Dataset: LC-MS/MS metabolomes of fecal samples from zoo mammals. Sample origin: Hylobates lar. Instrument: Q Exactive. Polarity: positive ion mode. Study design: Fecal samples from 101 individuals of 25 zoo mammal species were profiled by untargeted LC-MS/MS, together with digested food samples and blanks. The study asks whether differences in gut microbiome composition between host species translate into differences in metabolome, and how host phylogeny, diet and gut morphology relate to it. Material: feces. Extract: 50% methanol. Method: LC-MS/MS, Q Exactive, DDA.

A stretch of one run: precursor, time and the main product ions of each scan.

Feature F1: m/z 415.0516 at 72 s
strong (>30%): 177.9922 304.9950
medium (5-30%): 163.9762 164.9847 208.0025 238.0132 323.0057
weak (<5%): 189.9927 247.9614 303.9875

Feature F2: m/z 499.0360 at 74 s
strong (>30%): 304.9949
medium (5-30%): 164.9845 247.9611 323.0049 388.9801
weak (<5%): 245.9793 303.9871

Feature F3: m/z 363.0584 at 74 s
strong (>30%): 345.0488
medium (5-30%): 187.0274 205.0380 223.0481 232.9966 251.0067 303.0000 363.0606
weak (<5%): 247.9604 317.0545

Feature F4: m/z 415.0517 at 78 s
strong (>30%): 177.9922 304.9950
medium (5-30%): 145.9660 163.9765 164.9845 189.9922 208.0017 238.0130 247.9613 323.0053
weak (<5%): 178.9942 203.9718 245.9820 303.9892

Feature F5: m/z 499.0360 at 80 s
strong (>30%): 304.9950
medium (5-30%): 164.9846 247.9612 303.9867 321.9973 323.0060 388.9804
weak (<5%): 203.9715 245.9817 370.9699

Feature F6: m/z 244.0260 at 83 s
strong (>30%): 221.0106
medium (5-30%): 158.9803 164.9845 197.0920 203.0000
weak (<5%): 146.9735 169.0969 202.9709 218.9949 244.0272

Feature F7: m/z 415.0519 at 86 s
strong (>30%): 164.9844 177.9922 304.9951
medium (5-30%): 163.9764 189.9917 208.0030 238.0137 247.9616 303.9885 323.0043
weak (<5%): 156.0721 265.9725 386.1621

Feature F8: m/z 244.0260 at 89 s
strong (>30%): 221.0106
medium (5-30%): 158.9804 164.9845 169.0972 197.0921 202.9998 215.1035
weak (<5%): 202.9699

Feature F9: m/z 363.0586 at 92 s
strong (>30%): 205.0382 345.0487
medium (5-30%): 187.0276 232.9968 299.0432 317.0543 363.0597
weak (<5%): 223.0488 273.0647

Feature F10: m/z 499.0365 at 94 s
strong (>30%): 304.9950
medium (5-30%): 164.9843 203.9715 245.9822 247.9609 303.9871 321.9974 323.0056 388.9762

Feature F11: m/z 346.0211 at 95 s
strong (>30%): 152.0568 164.9846 304.9952
medium (5-30%): 146.9742 286.9845 323.0055
weak (<5%): 204.9793

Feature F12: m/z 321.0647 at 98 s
strong (>30%): 229.0183
medium (5-30%): 161.0283 170.0342 191.0486 199.0079 209.0601 211.0079 218.0448 227.0486 228.0230 228.9680 246.9784 275.1081
weak (<5%): 149.0121

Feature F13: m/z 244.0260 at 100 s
strong (>30%): 221.0107
medium (5-30%): 158.9808 164.9846 169.0972 175.0052 191.0000 197.0924 202.9717 203.0000 203.0886 244.0261
weak (<5%): 116.0704

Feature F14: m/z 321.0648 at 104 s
strong (>30%): 229.0183
medium (5-30%): 199.0079 211.0080 228.0223 228.9680 246.9787

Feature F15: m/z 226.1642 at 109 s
strong (>30%): 184.9480 223.0755
medium (5-30%): 93.0705 126.0552 164.9848 170.9949 197.0107 221.2376 224.0799

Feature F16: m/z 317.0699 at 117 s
strong (>30%): 243.0340 317.0685
medium (5-30%): 219.0535 225.0231 237.0640
weak (<5%): 121.0286 187.0081

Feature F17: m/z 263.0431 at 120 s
strong (>30%): 189.0069 207.0173 263.0435
medium (5-30%): 149.0120 170.9963 212.0229 245.0331
weak (<5%): 164.9840 167.0224

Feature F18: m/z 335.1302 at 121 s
strong (>30%): 335.1306
medium (5-30%): 221.0113 243.0831 289.1327 301.1334 318.1592
weak (<5%): 115.0369 130.0646 162.8808 189.1021 202.9996 300.1483 303.1568 317.0302

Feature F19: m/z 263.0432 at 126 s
strong (>30%): 189.0069 207.0174 263.0435
medium (5-30%): 149.0122 170.9962 245.0327
weak (<5%): 131.0017 212.0224

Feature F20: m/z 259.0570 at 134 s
strong (>30%): 131.0015 142.0321 149.0121 166.9777 184.9887 223.0488 223.0897 259.0558
medium (5-30%): 104.1069 124.0214 126.0375 167.0226 177.0069 241.1002

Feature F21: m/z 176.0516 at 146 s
strong (>30%): 106.9919 123.0232 125.0025 135.0233 139.0333 148.0385 149.0121 151.9372 153.0340 158.0031
medium (5-30%): 111.0203 131.0017 133.9266 176.0540

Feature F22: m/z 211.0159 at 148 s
strong (>30%): 146.9738 169.9898
medium (5-30%): 111.9843 113.9636 135.0231 136.0265 164.9845 174.0426 188.0005
weak (<5%): 88.9685 123.0233 153.0337

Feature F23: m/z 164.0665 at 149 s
strong (>30%): 100.0243 118.0349
medium (5-30%): 82.0138 105.0335 115.0865 121.9579 123.0397 123.9548 145.0072 149.0120
weak (<5%): 71.0492 139.9686 139.9812 151.0182

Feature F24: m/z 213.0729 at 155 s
strong (>30%): 131.0015 149.0121 149.9403 213.0731
medium (5-30%): 56.9651 112.9910 131.9297 147.9448 148.9684 167.0226 172.0279
weak (<5%): 129.9346 130.9582 148.9436

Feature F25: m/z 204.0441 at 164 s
strong (>30%): 145.0075 163.0178 181.0286
medium (5-30%): 121.9577 151.0181
weak (<5%): 81.0005 133.0075 139.9821 145.0645 162.0307

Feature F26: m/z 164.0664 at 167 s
strong (>30%): 100.0243 115.0866 118.0348
medium (5-30%): 82.0137 105.0333 121.9578 123.0398 123.9547 131.0015 132.0493 149.0122 164.0701
weak (<5%): 141.0509 145.0073

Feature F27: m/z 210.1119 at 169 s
strong (>30%): 123.0231 135.0231 153.0336 173.0388 210.1121
medium (5-30%): 96.0443 133.0074 136.0265 146.9738 147.0231 161.0388 169.9897 174.0421 191.0491

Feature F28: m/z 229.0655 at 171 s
strong (>30%): 154.9816 164.9844 188.0003 199.0078 209.0598
medium (5-30%): 113.9635 131.9742 135.0231 155.0294 172.9922 173.0388 180.9971 205.9881 211.0079

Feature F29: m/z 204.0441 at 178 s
strong (>30%): 145.0075 163.0179 181.0286
medium (5-30%): 121.9578 151.0181
weak (<5%): 133.0072 139.9818 162.0308

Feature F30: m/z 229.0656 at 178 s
strong (>30%): 164.9845 188.0003 199.0078 209.0598
medium (5-30%): 113.9636 131.9745 135.0228 154.9816 155.0294 172.9921 173.0391 180.9973 205.9873 211.0077

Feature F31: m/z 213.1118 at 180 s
strong (>30%): 131.9298 146.0923 149.0121 149.9403
medium (5-30%): 131.0015 139.0753 167.0227 172.9564
weak (<5%): 56.9651 69.0700 87.0441 90.9031 112.9907 167.9513

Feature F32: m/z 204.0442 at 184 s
strong (>30%): 145.0076 163.0178 181.0285
medium (5-30%): 121.9579 151.0183
weak (<5%): 133.0075 139.9816 162.0306

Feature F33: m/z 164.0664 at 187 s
strong (>30%): 100.0242 118.0348
medium (5-30%): 82.0137 105.0334 115.0865 121.9578 123.0399 123.9546 149.0121
weak (<5%): 106.0367 131.0015 139.9821 141.0506 145.0074

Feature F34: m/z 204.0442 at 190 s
strong (>30%): 145.0075 163.0178 181.0286
medium (5-30%): 121.9578 151.0182
weak (<5%): 133.0076 139.9821 162.0305

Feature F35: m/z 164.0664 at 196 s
strong (>30%): 100.0242 118.0348
medium (5-30%): 82.0137 105.0335 115.0865 121.9578 123.0401 123.9547 131.0015 132.0494 149.0121
weak (<5%): 139.9816 141.0510 145.0074

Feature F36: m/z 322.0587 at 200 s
strong (>30%): 248.0227 266.0333
medium (5-30%): 146.0599 230.0119 271.0388 281.9606 322.0595
weak (<5%): 289.0493

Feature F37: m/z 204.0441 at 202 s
strong (>30%): 145.0075 163.0178 181.0286
medium (5-30%): 121.9579 151.0182
weak (<5%): 133.0072 139.9818 162.0310

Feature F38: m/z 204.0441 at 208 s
strong (>30%): 145.0075 163.0179 181.0286
medium (5-30%): 121.9579 151.0180
weak (<5%): 133.0075 139.9819 162.0309

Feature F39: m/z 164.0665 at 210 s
strong (>30%): 100.0242 118.0348
medium (5-30%): 82.0137 105.0334 115.0865 121.9578 123.0400 123.9547 149.0121
weak (<5%): 131.0014 132.0492 141.0507

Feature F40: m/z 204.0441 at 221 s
strong (>30%): 145.0075 163.0178 181.0285
medium (5-30%): 121.9578 151.0179
weak (<5%): 133.0076 139.9818 162.0312

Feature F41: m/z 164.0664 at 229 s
strong (>30%): 100.0242 118.0348
medium (5-30%): 82.0137 105.0334 115.0865 121.9577 123.0400 123.9547 149.0121
weak (<5%): 118.0649 131.0014 141.0506

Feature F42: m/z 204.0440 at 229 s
strong (>30%): 145.0075 163.0177 181.0285
medium (5-30%): 121.9578 133.0074 151.0182 176.0706
weak (<5%): 139.9817 162.0309

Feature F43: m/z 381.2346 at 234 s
strong (>30%): 194.1150
medium (5-30%): 210.1099 245.0447 325.0293

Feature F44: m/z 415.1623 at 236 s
strong (>30%): 245.0697 263.0799
medium (5-30%): 219.0986 227.0593 268.0849
weak (<5%): 263.0538

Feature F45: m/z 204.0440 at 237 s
strong (>30%): 145.0075 163.0177 181.0285
medium (5-30%): 121.9578 133.0076 151.0180
weak (<5%): 139.9687 139.9814 162.0305

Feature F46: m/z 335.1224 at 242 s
strong (>30%): 69.0700 150.0550 218.1178 246.1123 335.1175
medium (5-30%): 97.0648 166.0499 174.1279 190.1235 202.1220 228.1018 271.1096 299.1018 317.1125

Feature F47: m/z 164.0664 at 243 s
strong (>30%): 100.0242 118.0348
medium (5-30%): 82.0137 105.0334 115.0866 121.9579 123.0401 123.9546 149.0121
weak (<5%): 131.0015 141.0508

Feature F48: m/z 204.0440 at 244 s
strong (>30%): 145.0075 163.0177 181.0285
medium (5-30%): 121.9578 133.0076 151.0179
weak (<5%): 139.9688 139.9816 162.0308 186.0336

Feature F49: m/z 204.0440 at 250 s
strong (>30%): 145.0074 163.0177 181.0285
medium (5-30%): 121.9577 151.0180
weak (<5%): 133.0075 139.9688 139.9815 162.0305

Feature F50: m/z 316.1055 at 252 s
strong (>30%): 133.0646 191.0589 209.0695 247.0850
medium (5-30%): 112.9911 123.0440 131.0015 149.0120 173.0486 214.0743 217.0746 229.0750 265.0953 275.0798

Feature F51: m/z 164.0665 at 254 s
strong (>30%): 100.0242 118.0349
medium (5-30%): 82.0138 105.0334 115.0866 121.9578 123.0402 123.9547 131.0016 141.0506 149.0121

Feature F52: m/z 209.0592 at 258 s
strong (>30%): 84.9597 135.0231 173.0388 209.0598
medium (5-30%): 102.9702 123.0232 125.9861 133.0076 143.9968 153.0338 161.0389 191.0493
weak (<5%): 147.0231 149.0390

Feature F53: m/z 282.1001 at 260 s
strong (>30%): 199.0391 217.0496 259.0851
medium (5-30%): 84.9597 218.0541 235.0604 240.0650 241.0750 277.0961
weak (<5%): 189.0547 200.0427

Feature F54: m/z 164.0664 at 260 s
strong (>30%): 100.0243 118.0349
medium (5-30%): 82.0137 105.0334 115.0865 121.9578 123.0401 123.9548 141.0507 149.0121
weak (<5%): 131.0016 132.0491

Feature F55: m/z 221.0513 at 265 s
strong (>30%): 149.0121 170.0229 189.0307 198.0360
medium (5-30%): 56.9651 112.9909 131.0015 139.9239 161.0175 167.0227 172.0277 179.0282 180.0258 193.1585

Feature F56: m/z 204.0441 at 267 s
strong (>30%): 145.0076 163.0177 181.0286
medium (5-30%): 121.9579 133.0074 151.0181 162.0309
weak (<5%): 139.9689 139.9814 186.0337

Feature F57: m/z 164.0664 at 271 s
strong (>30%): 100.0243 118.0349
medium (5-30%): 82.0137 105.0334 115.0866 121.9579 123.0402 123.9548 141.0507 149.0122
weak (<5%): 131.0016

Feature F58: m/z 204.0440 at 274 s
strong (>30%): 145.0075 163.0177 181.0286
medium (5-30%): 121.9579 139.9818 151.0181 162.0312
weak (<5%): 133.0076 139.9686 192.1159 204.0446

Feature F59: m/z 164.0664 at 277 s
strong (>30%): 100.0243 118.0349
medium (5-30%): 82.0138 105.0335 115.0866 121.9578 123.0402 141.0508 149.0121
weak (<5%): 123.9547 131.0014

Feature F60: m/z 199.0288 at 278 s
strong (>30%): 106.9919 125.0024 158.0028 176.0134
medium (5-30%): 74.0964 97.0076 115.9641 128.9507 133.9754 148.0181
weak (<5%): 100.0757 130.0074 146.9613

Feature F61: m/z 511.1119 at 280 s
strong (>30%): 249.0359 275.0514
medium (5-30%): 100.0215 153.0482 273.0686 391.0917
weak (<5%): 121.0284 187.0362 511.1165

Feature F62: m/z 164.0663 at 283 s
strong (>30%): 100.0242 115.0866 118.0348
medium (5-30%): 82.0137 105.0334 121.9578 123.0401 123.9548 141.0509 149.0121
weak (<5%): 131.0015 132.0494

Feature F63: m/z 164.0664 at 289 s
strong (>30%): 100.0243 118.0348
medium (5-30%): 82.0137 105.0335 115.0866 121.9579 123.0402 123.9548 141.0509 149.0121
weak (<5%): 131.0014 132.0494

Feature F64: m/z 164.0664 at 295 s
strong (>30%): 100.0242 118.0348
medium (5-30%): 82.0137 105.0334 115.0865 121.9578 123.0401 123.9545 141.0507 149.0120
weak (<5%): 131.0016 132.0492

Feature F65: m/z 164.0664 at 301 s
strong (>30%): 100.0243 118.0348
medium (5-30%): 82.0138 105.0335 115.0866 121.9578 123.0403 141.0507 149.0121
weak (<5%): 123.9548 131.0013

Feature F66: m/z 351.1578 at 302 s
strong (>30%): 287.1162 305.1268
medium (5-30%): 269.1056 310.1323 328.1428

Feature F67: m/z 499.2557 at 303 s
strong (>30%): 287.1164 305.1269
medium (5-30%): 269.1058 310.1322 328.1419 499.2558

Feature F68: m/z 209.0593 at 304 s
strong (>30%): 84.9597 135.0231 173.0389 209.0598
medium (5-30%): 102.9702 123.0231 125.9536 125.9862 133.0075 143.9967 153.0337 161.0389 191.0495
weak (<5%): 120.9807

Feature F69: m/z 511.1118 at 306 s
strong (>30%): 249.0360 275.0515
medium (5-30%): 100.0215 121.0283 153.0482 273.0687 391.0909
weak (<5%): 187.0358 242.0766 511.1128

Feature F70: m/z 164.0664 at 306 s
strong (>30%): 100.0242 115.0865 118.0348
medium (5-30%): 82.0137 105.0335 121.9577 123.0401 131.0016 141.0510 149.0121
weak (<5%): 123.9547 132.0492

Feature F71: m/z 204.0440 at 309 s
strong (>30%): 121.9578 145.0075 163.0176 181.0285
medium (5-30%): 133.0075 139.9685 151.0180 162.0306 192.1160
weak (<5%): 139.9809 204.0444

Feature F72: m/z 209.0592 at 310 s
strong (>30%): 84.9596 125.9862 135.0231 173.0388 209.0598
medium (5-30%): 102.9701 123.0233 133.0074 143.9967 153.0338 161.0388 191.0495
weak (<5%): 117.9596 125.9535

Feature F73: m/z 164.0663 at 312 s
strong (>30%): 100.0242 118.0348
medium (5-30%): 82.0137 105.0335 115.0865 121.9578 123.0402 141.0506 149.0120
weak (<5%): 123.9547 131.0013

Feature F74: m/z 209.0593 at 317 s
strong (>30%): 84.9596 125.9862 135.0231 209.0597
medium (5-30%): 102.9702 123.0232 133.0075 143.9967 153.0337 161.0387 173.0388 191.0494
weak (<5%): 117.9594 125.9537

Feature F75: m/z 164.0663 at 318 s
strong (>30%): 100.0242 118.0348
medium (5-30%): 82.0137 105.0335 115.0866 121.9577 123.0401 141.0507 149.0121
weak (<5%): 123.9547 131.0014 132.0491

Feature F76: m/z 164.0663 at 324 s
strong (>30%): 100.0242 118.0348
medium (5-30%): 82.0137 105.0334 115.0866 121.9578 123.0401 141.0508 149.0121
weak (<5%): 123.9548 131.0016

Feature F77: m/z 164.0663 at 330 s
strong (>30%): 100.0243 118.0348
medium (5-30%): 82.0137 105.0334 115.0866 121.9578 123.0402 149.0120
weak (<5%): 123.9548 131.0014 141.0509

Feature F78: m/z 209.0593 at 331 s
strong (>30%): 84.9596 125.9862 135.0232 209.0598
medium (5-30%): 102.9702 117.9593 123.0231 143.9968 153.0336 161.0389 173.0389
weak (<5%): 125.9533 133.0076 191.0489

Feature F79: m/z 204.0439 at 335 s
strong (>30%): 121.9578 163.0174 181.0285
medium (5-30%): 139.9682 145.0075 151.0182 162.0306 192.1162
weak (<5%): 133.0076 139.9820 144.0821 183.1109 193.1152 204.0446

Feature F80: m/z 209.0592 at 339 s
strong (>30%): 84.9596 125.9862 135.0231 209.0598
medium (5-30%): 102.9702 117.9595 123.0230 125.9536 143.9967 153.0336 173.0387
weak (<5%): 133.0075 161.0386 191.0492

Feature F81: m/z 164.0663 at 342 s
strong (>30%): 100.0242 118.0348
medium (5-30%): 82.0137 105.0334 115.0866 121.9578 123.0402 141.0507 149.0121
weak (<5%): 123.9547 131.0016

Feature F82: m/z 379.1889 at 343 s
strong (>30%): 315.1474 333.1579
medium (5-30%): 297.1364 338.1632 356.1744

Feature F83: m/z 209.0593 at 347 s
strong (>30%): 84.9597 209.0598
medium (5-30%): 102.9702 117.9593 123.0232 125.9862 135.0232 143.9967 153.0336 173.0388
weak (<5%): 120.9809 125.9536 161.0387 167.0126

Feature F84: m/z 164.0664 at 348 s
strong (>30%): 100.0242 115.0866 118.0348
medium (5-30%): 82.0138 105.0334 121.9577 123.0402 131.0015 141.0510 149.0121
weak (<5%): 123.9547 132.0494

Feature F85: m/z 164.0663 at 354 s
strong (>30%): 100.0242 115.0866 118.0348
medium (5-30%): 82.0137 105.0335 123.0401 131.0015 132.0494 141.0509 149.0121
weak (<5%): 121.9579 123.9548

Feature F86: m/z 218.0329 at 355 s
strong (>30%): 131.0015 149.0121 153.9369 177.0069
medium (5-30%): 81.0005 135.9263 138.1276 152.9646 167.0227 172.0280 176.9530 176.9725 195.0177 195.0720

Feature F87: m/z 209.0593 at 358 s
strong (>30%): 84.9596 125.9862 209.0598
medium (5-30%): 102.9702 117.9595 123.0232 135.0232 143.9967 153.0338 173.0390
weak (<5%): 120.9807 125.9538 167.0125 191.0496

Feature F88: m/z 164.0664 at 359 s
strong (>30%): 100.0243 118.0349
medium (5-30%): 82.0138 105.0335 115.0866 121.9579 123.0402 141.0507 149.0121
weak (<5%): 123.9548 131.0015 132.0493

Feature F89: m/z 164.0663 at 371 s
strong (>30%): 100.0243 118.0348
medium (5-30%): 82.0137 105.0335 115.0866 121.9578 123.0402 141.0508 149.0121
weak (<5%): 123.9548 131.0016

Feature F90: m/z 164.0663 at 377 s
strong (>30%): 100.0243
medium (5-30%): 82.0137 105.0335 115.0866 118.0348 123.0402 141.0508 149.0121
weak (<5%): 121.9579 131.0016

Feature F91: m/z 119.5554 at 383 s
strong (>30%): 79.0212
medium (5-30%): 63.9979 74.0600 88.0348 99.0423 100.0242
weak (<5%): 61.0109 91.0543
